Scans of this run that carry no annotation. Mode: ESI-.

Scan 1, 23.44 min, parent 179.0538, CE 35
M/Z | rel. int.
----- | -----
80.934 | 45
87.007 | 70
113.935 | 47
134.971 | 57
179.054 | 100

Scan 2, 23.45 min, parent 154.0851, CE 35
M/Z | rel. int.
----- | -----
60.245 | 6
60.748 | 6
89.451 | 6
91.244 | 6
97.528 | 6
105.326 | 8
131.872 | 6
154.085 | 100

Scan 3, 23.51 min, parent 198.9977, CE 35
M/Z | rel. int.
----- | -----
58.992 | 22
68.994 | 27
128.995 | 100
146.985 | 12
154.958 | 3
180.941 | 4
180.955 | 2

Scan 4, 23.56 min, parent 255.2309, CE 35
M/Z | rel. int.
----- | -----
80.915 | 1
166.052 | 1
236.907 | 2
255.231 | 100

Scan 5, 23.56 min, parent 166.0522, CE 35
M/Z | rel. int.
----- | -----
68.994 | 5
79.955 | 34
80.963 | 3
122.965 | 1
166.052 | 100

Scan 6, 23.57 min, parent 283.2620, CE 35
M/Z | rel. int.
----- | -----
126.845 | 1
166.053 | 1
173.072 | 1
187.999 | 1
237.079 | 1
283.262 | 100

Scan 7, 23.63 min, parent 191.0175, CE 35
M/Z | rel. int.
----- | -----
87.007 | 100
111.007 | 65
137.872 | 17
182.091 | 14

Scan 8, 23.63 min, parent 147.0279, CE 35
M/Z | rel. int.
----- | -----
58.991 | 46
59.012 | 46
125.085 | 55
147.027 | 100

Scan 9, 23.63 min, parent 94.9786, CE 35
M/Z | rel. int.
----- | -----
76.968 | 100
94.979 | 64

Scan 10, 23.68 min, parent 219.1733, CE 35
M/Z | rel. int.
----- | -----
219.114 | 1
219.173 | 100
219.219 | 1
219.260 | 1

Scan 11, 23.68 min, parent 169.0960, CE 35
M/Z | rel. int.
----- | -----
71.012 | 9
82.028 | 4
101.094 | 3
125.095 | 10
142.122 | 4
169.096 | 100

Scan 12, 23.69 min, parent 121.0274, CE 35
M/Z | rel. int.
----- | -----
58.084 | 5
93.033 | 19
94.991 | 67
121.027 | 100

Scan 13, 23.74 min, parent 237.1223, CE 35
M/Z | rel. int.
----- | -----
94.128 | 1
150.127 | 1
166.052 | 22
193.132 | 15
237.122 | 100

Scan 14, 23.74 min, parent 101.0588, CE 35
M/Z | rel. int.
----- | -----
56.994 | 62
60.991 | 38
61.987 | 2
73.028 | 2
77.079 | 2
77.993 | 1
99.041 | 3
101.059 | 100

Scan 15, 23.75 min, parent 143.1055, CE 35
M/Z | rel. int.
----- | -----
78.998 | 7
99.043 | 13
103.069 | 3
143.106 | 100

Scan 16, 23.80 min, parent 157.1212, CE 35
M/Z | rel. int.
----- | -----
90.969 | 2
97.064 | 2
113.059 | 7
157.121 | 100

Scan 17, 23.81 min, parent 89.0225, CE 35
M/Z | rel. int.
----- | -----
59.012 | 4
71.012 | 5
73.010 | 4
89.022 | 100

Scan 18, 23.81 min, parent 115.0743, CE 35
M/Z | rel. int.
----- | -----
59.012 | 7
64.930 | 5
68.994 | 11
71.012 | 100
71.048 | 20
72.015 | 4
115.074 | 63

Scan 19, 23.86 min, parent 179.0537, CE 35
M/Z | rel. int.
----- | -----
56.940 | 47
74.894 | 54
83.048 | 62
87.007 | 77
135.937 | 52
161.044 | 100
179.054 | 92

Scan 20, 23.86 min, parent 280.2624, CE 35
M/Z | rel. int.
----- | -----
58.028 | 100
117.012 | 30
128.161 | 29
160.078 | 32
214.911 | 32
219.848 | 27
280.262 | 85

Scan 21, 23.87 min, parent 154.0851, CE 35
M/Z | rel. int.
----- | -----
85.059 | 7
90.125 | 7
123.971 | 7
127.075 | 7
143.001 | 6
154.085 | 100

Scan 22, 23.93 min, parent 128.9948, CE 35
M/Z | rel. int.
----- | -----
57.033 | 3
58.992 | 86
68.994 | 74
83.049 | 3
85.028 | 7
128.995 | 100

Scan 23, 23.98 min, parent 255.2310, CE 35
M/Z | rel. int.
----- | -----
59.036 | 1
255.231 | 100

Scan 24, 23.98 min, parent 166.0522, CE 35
M/Z | rel. int.
----- | -----
68.994 | 4
79.955 | 34
80.963 | 2
166.052 | 100

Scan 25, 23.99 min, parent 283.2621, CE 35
M/Z | rel. int.
----- | -----
57.017 | 1
166.053 | 1
283.262 | 100

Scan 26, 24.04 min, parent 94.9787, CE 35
M/Z | rel. int.
----- | -----
76.968 | 100
94.979 | 61

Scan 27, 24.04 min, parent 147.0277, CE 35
M/Z | rel. int.
----- | -----
90.982 | 71
103.057 | 75
147.027 | 100

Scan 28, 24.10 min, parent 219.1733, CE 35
M/Z | rel. int.
----- | -----
219.078 | 1
219.115 | 1
219.173 | 100
219.219 | 1
219.258 | 1

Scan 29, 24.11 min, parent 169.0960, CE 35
M/Z | rel. int.
----- | -----
68.013 | 3
71.012 | 9
125.095 | 5
169.096 | 100

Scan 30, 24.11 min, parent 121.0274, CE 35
M/Z | rel. int.
----- | -----
83.974 | 7
93.032 | 13
94.991 | 55
118.938 | 7
121.027 | 100

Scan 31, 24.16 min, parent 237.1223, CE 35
M/Z | rel. int.
----- | -----
55.008 | 1
74.892 | 1
166.052 | 19
193.132 | 17
237.122 | 100

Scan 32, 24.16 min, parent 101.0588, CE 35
M/Z | rel. int.
----- | -----
56.994 | 60
60.991 | 34
73.027 | 2
101.059 | 100

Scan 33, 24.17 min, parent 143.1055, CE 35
M/Z | rel. int.
----- | -----
73.028 | 4
74.015 | 3
78.999 | 6
99.043 | 11
143.106 | 100

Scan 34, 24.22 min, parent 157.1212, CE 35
M/Z | rel. int.
----- | -----
106.908 | 2
113.059 | 10
113.095 | 3
115.050 | 2
152.917 | 2
157.121 | 100

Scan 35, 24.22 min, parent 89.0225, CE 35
M/Z | rel. int.
----- | -----
60.000 | 3
73.010 | 6
87.007 | 4
89.023 | 100

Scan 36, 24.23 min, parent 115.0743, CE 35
M/Z | rel. int.
----- | -----
68.994 | 8
71.012 | 100
71.048 | 19
115.074 | 73

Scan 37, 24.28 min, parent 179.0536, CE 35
M/Z | rel. int.
----- | -----
59.897 | 39
68.944 | 39
87.007 | 84
161.043 | 98
179.054 | 100

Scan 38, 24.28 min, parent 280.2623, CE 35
M/Z | rel. int.
----- | -----
58.028 | 100
138.908 | 35
280.262 | 88

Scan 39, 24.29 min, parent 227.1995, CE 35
M/Z | rel. int.
----- | -----
72.046 | 4
73.028 | 8
90.031 | 4
128.938 | 5
227.200 | 100

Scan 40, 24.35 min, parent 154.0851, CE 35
M/Z | rel. int.
----- | -----
56.895 | 5
73.997 | 5
140.095 | 5
142.851 | 5
154.085 | 100

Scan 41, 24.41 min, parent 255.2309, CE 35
M/Z | rel. int.
----- | -----
166.052 | 2
171.812 | 1
177.228 | 1
182.964 | 1
224.191 | 1
255.231 | 100

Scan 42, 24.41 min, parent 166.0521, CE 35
M/Z | rel. int.
----- | -----
68.994 | 4
79.955 | 36
80.963 | 3
166.052 | 100

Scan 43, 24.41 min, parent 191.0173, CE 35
M/Z | rel. int.
----- | -----
80.982 | 16
87.007 | 100
111.006 | 24
142.925 | 19

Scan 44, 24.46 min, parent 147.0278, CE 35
M/Z | rel. int.
----- | -----
51.223 | 39
58.170 | 35
63.669 | 39
71.895 | 47
76.241 | 54
76.255 | 46
96.577 | 56
126.021 | 49
147.027 | 100

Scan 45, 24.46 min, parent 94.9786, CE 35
M/Z | rel. int.
----- | -----
76.968 | 100
94.979 | 64

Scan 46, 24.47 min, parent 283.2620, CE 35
M/Z | rel. int.
----- | -----
147.002 | 1
166.052 | 1
228.032 | 1
250.928 | 1
283.262 | 100

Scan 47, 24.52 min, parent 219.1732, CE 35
M/Z | rel. int.
----- | -----
133.064 | 1
219.173 | 100

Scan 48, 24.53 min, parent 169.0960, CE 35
M/Z | rel. int.
----- | -----
66.033 | 2
71.012 | 8
125.095 | 11
157.030 | 3
169.096 | 100

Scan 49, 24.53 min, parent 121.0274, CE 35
M/Z | rel. int.
----- | -----
65.994 | 7
69.080 | 8
93.032 | 17
94.991 | 22
121.027 | 100

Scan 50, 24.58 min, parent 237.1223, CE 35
M/Z | rel. int.
----- | -----
75.962 | 1
110.060 | 1
137.071 | 1
166.052 | 23
193.133 | 14
237.122 | 100

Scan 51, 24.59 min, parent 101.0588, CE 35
M/Z | rel. int.
----- | -----
56.994 | 58
57.033 | 2
60.991 | 33
99.041 | 3
101.059 | 100

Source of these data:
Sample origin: Mus musculus
Instrument: Thermo Q Exactive Orbitrap
Preparation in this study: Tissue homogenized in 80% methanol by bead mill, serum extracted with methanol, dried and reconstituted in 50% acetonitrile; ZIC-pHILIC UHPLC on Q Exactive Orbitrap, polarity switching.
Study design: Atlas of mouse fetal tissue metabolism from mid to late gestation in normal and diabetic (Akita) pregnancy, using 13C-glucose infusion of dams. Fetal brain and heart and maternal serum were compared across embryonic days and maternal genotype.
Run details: material: fetal brain; health: normal pregnancy (euglycemic); treatment: 13C-glucose infusion of dam for 3 hours; time: embryonic day 18; genotype: wild type dam
Study: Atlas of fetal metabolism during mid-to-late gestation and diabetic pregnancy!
